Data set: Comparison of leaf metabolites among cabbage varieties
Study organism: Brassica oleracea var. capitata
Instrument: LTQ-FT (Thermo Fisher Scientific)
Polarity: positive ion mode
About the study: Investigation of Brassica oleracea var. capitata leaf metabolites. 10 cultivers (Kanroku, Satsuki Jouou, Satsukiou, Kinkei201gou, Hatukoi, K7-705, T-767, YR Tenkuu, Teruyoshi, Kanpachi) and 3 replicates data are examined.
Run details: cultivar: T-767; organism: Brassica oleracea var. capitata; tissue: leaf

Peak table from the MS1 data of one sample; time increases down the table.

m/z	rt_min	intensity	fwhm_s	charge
378.019	53.38	1.7e4	14	-
1286.180	53.38	9.2e3	11	-
1124.539	53.40	2.3e4	90	-
376.022	53.40	2.0e4	16	-
555.175	53.40	1.9e4	16	-
1123.792	53.40	1.9e4	114	-
818.663	53.40	1.6e4	32	-
257.147	53.40	1.5e4	18	-
1123.508	53.40	1.4e4	80	-
1297.363	53.40	1.2e4	24	-
1317.290	53.40	7.6e3	11	-
497.111	53.43	1.2e4	16	-
1126.730	53.43	8.4e3	11	-
816.640	53.46	1.9e4	33	-
704.210	53.46	1.4e4	40	-
1382.396	53.46	1.3e4	14	-
816.613	53.46	1.2e4	56	-
1029.515	53.46	1.2e4	6	-
311.994	53.46	1.0e4	16	-
1037.424	53.46	9.9e3	8	-
1107.704	53.46	9.4e3	25	-
610.306	53.46	8.9e3	24	-
1140.739	53.46	7.7e3	17	-
378.006	53.46	7.1e3	8	-
1073.310	53.46	6.7e3	10	-
584.473	53.48	1.7e4	9	-
843.656	53.48	8.6e3	11	-
1123.432	53.48	8.1e3	9	-
469.353	53.51	2.3e4	51	-
838.638	53.51	1.9e4	39	-
1495.689	53.51	1.8e4	141	-
379.034	53.51	1.8e4	11	-
811.401	53.51	1.6e4	57	-
630.191	53.51	1.2e4	22	-
1147.328	53.51	1.1e4	14	-
266.232	53.53	1.7e4	44	-
1240.750	53.53	6.9e3	11	-
309.997	53.56	2.7e4	18	-
541.280	53.58	1.6e4	14	-
223.657	53.58	1.3e4	12	-
